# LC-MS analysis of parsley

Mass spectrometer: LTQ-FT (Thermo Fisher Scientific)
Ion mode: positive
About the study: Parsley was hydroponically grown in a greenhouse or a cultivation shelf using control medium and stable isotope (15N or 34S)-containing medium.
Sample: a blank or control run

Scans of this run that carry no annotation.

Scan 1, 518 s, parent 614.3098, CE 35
- above 30% of base peak: 597.601 596.679 595.451 593.120 588.784 570.444 567.658 543.666 515.913 297.195
- 10-30%: 587.210 509.747 481.491 417.311

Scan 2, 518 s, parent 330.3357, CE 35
- above 30% of base peak: 312.356
- below 10%: 106.084 102.092

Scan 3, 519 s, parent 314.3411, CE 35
- above 30% of base peak: 296.348
- below 10%: 272.985

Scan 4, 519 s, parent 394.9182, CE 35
- above 30% of base peak: 385.239 377.411 353.846 351.839 350.130
- 10-30%: 367.061 325.392 323.369 267.038 255.229 185.201 173.070 171.185 159.008

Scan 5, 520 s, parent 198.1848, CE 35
- above 30% of base peak: 180.112 157.009 121.089 119.983 118.992 107.078 105.979 104.968 97.007 95.050 93.017 83.051 81.020 69.035

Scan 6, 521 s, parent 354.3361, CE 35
- above 30% of base peak: 338.950 337.224 335.725 331.212 322.746 313.128 308.024 266.829
- 10-30%: 328.898 318.994 311.277 302.209 284.835 205.152

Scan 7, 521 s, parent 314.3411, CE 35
- above 30% of base peak: 296.333
- below 10%: 297.244

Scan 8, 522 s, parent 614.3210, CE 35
- above 30% of base peak: 596.920 595.909 593.775 573.055 449.833 385.030 361.429
- 10-30%: 577.745 568.284 542.974 355.161 338.944 313.233 191.047

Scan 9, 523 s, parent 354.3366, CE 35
- above 30% of base peak: 336.354 312.862 307.855 267.203
- 10-30%: 338.946 337.059 334.002 331.341 324.231 318.821 308.819 210.830
- below 10%: 311.226 285.141

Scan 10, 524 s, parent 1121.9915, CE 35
- above 30% of base peak: 990.187 890.189
- 10-30%: 991.374 878.056 778.170
- below 10%: 970.412 891.089 879.015 779.171 767.054 666.202

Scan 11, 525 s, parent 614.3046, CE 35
- above 30% of base peak: 596.600 595.570 572.945 567.165 542.133 461.668
- 10-30%: 604.794 602.720 597.577 570.876 509.106 381.285 286.210 257.180

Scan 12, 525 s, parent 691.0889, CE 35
- above 30% of base peak: 673.238 654.749 649.460 647.806
- 10-30%: 635.357 626.701 434.891 383.147 302.358
- below 10%: 485.275

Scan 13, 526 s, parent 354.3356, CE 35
- above 30% of base peak: 338.914 337.014 336.059 319.159 313.215 310.761 308.336 267.067
- 10-30%: 342.033 331.092 314.033 309.053 280.192 101.996

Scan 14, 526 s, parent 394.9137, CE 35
- above 30% of base peak: 376.960 353.933 339.307
- 10-30%: 367.177 351.922 349.181 348.214 287.272 266.889 265.018 255.316 227.262 171.116 163.079

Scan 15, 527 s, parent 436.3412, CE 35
- above 30% of base peak: 391.028
- below 10%: 424.314 419.101 418.179 394.848 339.137 279.148 255.948 148.986

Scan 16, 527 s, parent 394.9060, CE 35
- above 30% of base peak: 377.401 354.001 339.129 173.083
- 10-30%: 379.137 368.968 368.058 367.164 366.294 358.920 349.020 310.901 269.237 216.951

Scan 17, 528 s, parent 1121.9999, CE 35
- above 30% of base peak: 990.133 890.238
- 10-30%: 991.105 878.146 778.010
- below 10%: 766.316 666.198

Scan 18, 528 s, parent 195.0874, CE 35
- above 30% of base peak: 176.976 138.007
- below 10%: 167.012 164.960 163.036 150.983 149.121 133.144 124.071 110.048 89.033

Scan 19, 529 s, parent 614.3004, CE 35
- above 30% of base peak: 597.127 596.369 578.030 568.635 543.348 521.335 517.510 411.270 384.240
- 10-30%: 599.896 585.529 509.289 381.176 358.122

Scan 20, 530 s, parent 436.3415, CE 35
- above 30% of base peak: 391.246
- 10-30%: 417.801 394.861
- below 10%: 429.434 412.715 399.280 377.266 373.349 347.652 278.886 260.845 149.005

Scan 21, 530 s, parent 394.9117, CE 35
- above 30% of base peak: 377.319 376.354 371.670 366.405 353.900 339.122 325.281 313.392 311.098 293.164 278.146 269.335 187.184
- 10-30%: 241.168

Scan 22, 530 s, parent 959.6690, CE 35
- above 30% of base peak: 939.936 916.323 913.263 784.128

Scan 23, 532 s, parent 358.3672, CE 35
- above 30% of base peak: 340.385
- 10-30%: 341.412
- below 10%: 106.000

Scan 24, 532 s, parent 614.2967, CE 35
- above 30% of base peak: 607.066 599.200 597.546 595.975 572.567 404.291
- 10-30%: 594.197 575.924 573.184 568.013 492.256 487.235 372.237 253.261

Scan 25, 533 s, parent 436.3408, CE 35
- above 30% of base peak: 390.973
- below 10%: 419.132 418.269 399.053 397.674 395.826 394.906

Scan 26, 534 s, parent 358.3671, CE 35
- above 30% of base peak: 340.415
- below 10%: 106.057

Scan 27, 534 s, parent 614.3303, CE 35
- above 30% of base peak: 605.644 598.023 597.013 595.736 429.724
- 10-30%: 577.009 570.975 521.629 325.110 223.250 178.940
- below 10%: 527.955 280.292 269.263

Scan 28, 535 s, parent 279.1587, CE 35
- above 30% of base peak: 204.916
- 10-30%: 261.131 149.014
- below 10%: 201.131 166.917

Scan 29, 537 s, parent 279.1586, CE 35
- above 30% of base peak: 204.806
- 10-30%: 261.101 237.919 149.031
- below 10%: 237.278 167.033

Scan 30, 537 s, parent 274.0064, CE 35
- above 30% of base peak: 256.131 255.137 232.990
- 10-30%: 257.125 251.071 246.286 232.251 191.221 163.140 143.101 135.109
- below 10%: 246.955 218.011 213.140

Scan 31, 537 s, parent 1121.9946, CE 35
- above 30% of base peak: 990.165
- 10-30%: 890.111 879.204 878.155 778.110
- below 10%: 991.326 970.143 870.343 779.342 766.182 678.271 555.055 554.204

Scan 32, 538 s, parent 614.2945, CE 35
- above 30% of base peak: 602.360 596.367 595.219 573.125 567.910 536.919 509.650 487.921
- 10-30%: 604.657 599.734 593.730 576.725 571.302 434.076

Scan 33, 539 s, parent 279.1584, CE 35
- above 30% of base peak: 204.999
- 10-30%: 261.004 237.802 149.050
- below 10%: 166.941

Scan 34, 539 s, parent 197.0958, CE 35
- above 30% of base peak: 118.939 104.990
- below 10%: 179.020

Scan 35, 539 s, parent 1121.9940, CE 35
- above 30% of base peak: 990.250 890.257 878.150
- 10-30%: 991.299 778.225
- below 10%: 891.126 878.924 790.148 779.137 765.854 678.397 666.442 562.381 321.962

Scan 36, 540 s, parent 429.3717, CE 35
- above 30% of base peak: 411.469 393.421
- 10-30%: 359.202 341.182 247.167 221.128
- below 10%: 412.225 401.107 388.706 383.293 369.674 301.315 289.270 203.178

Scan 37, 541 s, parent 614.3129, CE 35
- above 30% of base peak: 597.597 596.679 595.180 567.517 486.056
- 10-30%: 603.707 599.926 583.551 570.910 555.398 553.602 521.219 297.148 267.935

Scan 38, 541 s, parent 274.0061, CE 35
- above 30% of base peak: 256.171 255.259 233.052
- 10-30%: 250.855 232.140 228.031 217.165 203.155 172.123
- below 10%: 229.871 190.989 173.125 163.065 147.103

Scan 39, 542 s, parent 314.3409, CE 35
- above 30% of base peak: 296.353
- below 10%: 285.838 273.047

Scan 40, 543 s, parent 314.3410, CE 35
- above 30% of base peak: 296.305 286.357
- below 10%: 272.912

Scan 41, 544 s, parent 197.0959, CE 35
- above 30% of base peak: 118.974 105.019
- below 10%: 178.992

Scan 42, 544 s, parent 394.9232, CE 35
- above 30% of base peak: 377.056 376.218 353.891 255.259 213.250
- 10-30%: 371.394 349.111 341.245 338.859 265.054 246.907 220.867 148.926 144.022

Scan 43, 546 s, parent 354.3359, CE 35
- above 30% of base peak: 336.100 327.124 313.040
- 10-30%: 345.194 339.699 338.784 337.242 331.399 312.379 310.105 309.373 308.151 277.210 267.063

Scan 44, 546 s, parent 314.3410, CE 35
- above 30% of base peak: 296.366 286.319
- below 10%: 273.012 268.221

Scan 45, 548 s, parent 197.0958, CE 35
- above 30% of base peak: 119.058 105.038
- below 10%: 179.048

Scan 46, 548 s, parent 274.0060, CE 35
- above 30% of base peak: 256.186 255.183 233.003
- 10-30%: 262.219 251.005 232.207 231.178 228.176 203.231 199.194 189.236 149.034
- below 10%: 217.259 211.081

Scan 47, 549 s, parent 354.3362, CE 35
- above 30% of base peak: 326.406
- below 10%: 336.310 312.975

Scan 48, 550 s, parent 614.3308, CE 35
- above 30% of base peak: 596.130
- 10-30%: 599.165 595.114 577.909 568.990 567.925 405.318 357.184 287.933
- below 10%: 553.534 391.039 317.257 313.241 272.737

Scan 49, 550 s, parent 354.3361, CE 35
- above 30% of base peak: 326.380
- below 10%: 336.188 313.084 308.109

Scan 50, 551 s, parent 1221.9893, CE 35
- above 30% of base peak: 1090.131 990.279
- 10-30%: 977.976 879.023 877.994 778.246
- below 10%: 1091.004 1070.495 979.144 890.189 866.048 858.116 765.849 758.064

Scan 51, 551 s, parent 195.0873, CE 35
- above 30% of base peak: 176.897 137.998
- below 10%: 165.153 163.178 151.992 151.054 133.066 124.092 89.021

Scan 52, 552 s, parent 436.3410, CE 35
- above 30% of base peak: 391.017
- 10-30%: 418.071 148.935
- below 10%: 421.008 419.345 407.921 394.956 393.271 389.893

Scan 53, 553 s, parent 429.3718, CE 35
- above 30% of base peak: 411.341
- 10-30%: 387.651 383.265 340.888
- below 10%: 413.505 392.976 371.113 358.964 333.188 303.291 289.309 233.233 221.246 134.966

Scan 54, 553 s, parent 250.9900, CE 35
- above 30% of base peak: 233.017 209.837 208.925
- 10-30%: 235.058 227.914 226.853 223.193 204.866 174.942 136.178
- below 10%: 232.019 207.043 181.043 180.133

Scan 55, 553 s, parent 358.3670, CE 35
- above 30% of base peak: 340.412
- below 10%: 105.998

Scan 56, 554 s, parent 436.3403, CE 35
- above 30% of base peak: 391.047
- 10-30%: 418.389 417.730
- below 10%: 395.003

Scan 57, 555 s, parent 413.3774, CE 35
- above 30% of base peak: 395.457
- below 10%: 385.341 372.200 339.213 311.149 301.224 227.224 200.970 173.047 159.127 146.965

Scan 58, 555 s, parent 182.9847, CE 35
- above 30% of base peak: 141.889
- below 10%: 164.982

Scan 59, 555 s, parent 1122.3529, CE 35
- above 30% of base peak: 990.140 890.118
- 10-30%: 991.159 891.258 878.122 778.379
- below 10%: 969.998 879.322 790.192 767.155 766.229 667.225 666.271

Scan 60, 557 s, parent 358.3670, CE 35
- above 30% of base peak: 340.408
- below 10%: 341.405 314.392 296.354

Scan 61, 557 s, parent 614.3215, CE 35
- above 30% of base peak: 605.494 597.265 596.168 590.820 569.193 567.699 565.330 501.202 286.874
- 10-30%: 579.104 528.932 508.370 457.482 299.149

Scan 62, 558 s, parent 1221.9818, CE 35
- above 30% of base peak: 1090.197 990.187
- 10-30%: 978.148 890.122 878.196 778.180
- below 10%: 1091.261 991.151 970.248 858.594 779.050 767.248 766.241 667.190

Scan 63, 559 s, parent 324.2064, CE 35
- above 30% of base peak: 268.186
- below 10%: 212.147

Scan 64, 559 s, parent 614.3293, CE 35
- above 30% of base peak: 596.232 595.180 567.907 509.233
- 10-30%: 596.933 578.515 534.571 521.209 488.583 410.769 383.251 315.073 307.373
- below 10%: 384.197

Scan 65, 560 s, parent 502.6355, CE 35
- above 30% of base peak: 485.738 484.950 484.019 481.180 480.364
- 10-30%: 492.369 460.980 457.332 456.460 454.898 404.383 264.270 212.908 174.088

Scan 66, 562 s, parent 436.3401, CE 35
- above 30% of base peak: 391.081
- 10-30%: 418.193
- below 10%: 419.153 400.287 394.846 390.467 307.064 287.241 148.890

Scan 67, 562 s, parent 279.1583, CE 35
- above 30% of base peak: 204.875
- 10-30%: 149.034
- below 10%: 261.090 250.953 237.997 166.890

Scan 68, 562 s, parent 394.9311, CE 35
- above 30% of base peak: 377.317 353.802 339.086 293.067 255.185
- 10-30%: 359.239 352.274 348.900 324.191 311.175 297.317 283.226 201.247 159.189

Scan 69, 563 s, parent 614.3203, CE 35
- above 30% of base peak: 596.466 595.579 586.885 572.880 570.925 569.740 567.754 558.093
- 10-30%: 599.960 597.332 583.755 499.320 341.204 300.682

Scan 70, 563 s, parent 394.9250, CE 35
- above 30% of base peak: 377.163 376.375 353.986 353.270 339.254
- 10-30%: 380.239 371.421 321.890 297.358 264.964 241.218 239.037 192.833 128.926

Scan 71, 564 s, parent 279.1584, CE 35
- above 30% of base peak: 204.927
- 10-30%: 260.959 237.833 148.964
- below 10%: 233.121 167.143

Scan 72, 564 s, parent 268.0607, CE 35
- above 30% of base peak: 212.145
- 10-30%: 250.111 226.988
- below 10%: 252.234 240.114

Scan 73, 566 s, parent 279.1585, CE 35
- above 30% of base peak: 204.830
- 10-30%: 260.972 237.878 148.962
- below 10%: 237.141 167.035

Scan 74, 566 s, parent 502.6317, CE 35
- above 30% of base peak: 485.044 439.423
- 10-30%: 500.494 494.348 485.941 483.704 466.752 461.147 440.528 433.031 428.264 384.994 366.117 186.889

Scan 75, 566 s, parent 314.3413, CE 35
- above 30% of base peak: 296.324
- below 10%: 268.115

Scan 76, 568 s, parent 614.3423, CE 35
- above 30% of base peak: 601.617 599.572 596.710 568.372 544.922 419.968
- 10-30%: 597.538 589.904 583.891 577.707 567.502 552.609 539.687 266.094

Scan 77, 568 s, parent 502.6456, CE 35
- above 30% of base peak: 490.577 487.810 485.232 484.186 466.528 461.283 415.086 365.284 360.275
- 10-30%: 497.956 355.365 271.260 217.757 211.090

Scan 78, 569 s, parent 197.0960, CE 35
- above 30% of base peak: 118.942 104.942
- below 10%: 179.024

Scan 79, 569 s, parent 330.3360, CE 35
- above 30% of base peak: 312.356
- below 10%: 289.135 106.056 102.101

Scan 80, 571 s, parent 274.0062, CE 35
- above 30% of base peak: 256.196 255.267 232.956 231.913
- 10-30%: 250.897 237.112 230.845 227.005 214.189 199.203 149.018
- below 10%: 258.242 165.041 132.896

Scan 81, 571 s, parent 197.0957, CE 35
- above 30% of base peak: 118.963 104.942
- below 10%: 178.970

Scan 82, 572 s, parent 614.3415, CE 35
- above 30% of base peak: 597.088 595.855 595.172 567.542 560.629 535.069 522.116 520.788 509.259 453.397 367.289 315.366 226.977
- 10-30%: 541.243

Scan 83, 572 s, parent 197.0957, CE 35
- above 30% of base peak: 118.951 104.941
- below 10%: 179.042

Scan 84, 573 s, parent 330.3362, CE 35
- above 30% of base peak: 312.388
- 10-30%: 311.721
- below 10%: 288.933 106.107 102.023

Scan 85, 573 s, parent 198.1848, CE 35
- above 30% of base peak: 180.036 121.043 120.058 107.053 106.016 104.957 100.085 97.049 95.060 93.021 83.016 81.019 68.968
- 10-30%: 111.034

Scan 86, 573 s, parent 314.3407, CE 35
- above 30% of base peak: 296.337 286.331
- below 10%: 272.964 268.181

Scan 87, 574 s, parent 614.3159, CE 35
- above 30% of base peak: 604.921 596.437
- 10-30%: 597.073 595.683 569.600 567.682 555.137 539.638 527.619 514.086 466.188 418.390 222.249
- below 10%: 572.969

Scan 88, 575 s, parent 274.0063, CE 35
- above 30% of base peak: 256.214 255.281 232.982
- 10-30%: 251.043 228.127 227.226 217.274 159.157 149.089
- below 10%: 253.819 232.142 201.050 199.125 163.181

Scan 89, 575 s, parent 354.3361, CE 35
- above 30% of base peak: 326.391
- below 10%: 312.915 267.124

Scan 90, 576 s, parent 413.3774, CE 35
- above 30% of base peak: 395.378
- 10-30%: 385.161
- below 10%: 372.908 367.005 353.428 351.031 301.248 217.130 174.958

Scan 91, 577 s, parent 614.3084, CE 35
- above 30% of base peak: 596.345
- 10-30%: 614.305 607.273 579.212 578.357 572.882 567.217 536.641 520.280 485.378 464.018 463.351 413.237 307.737
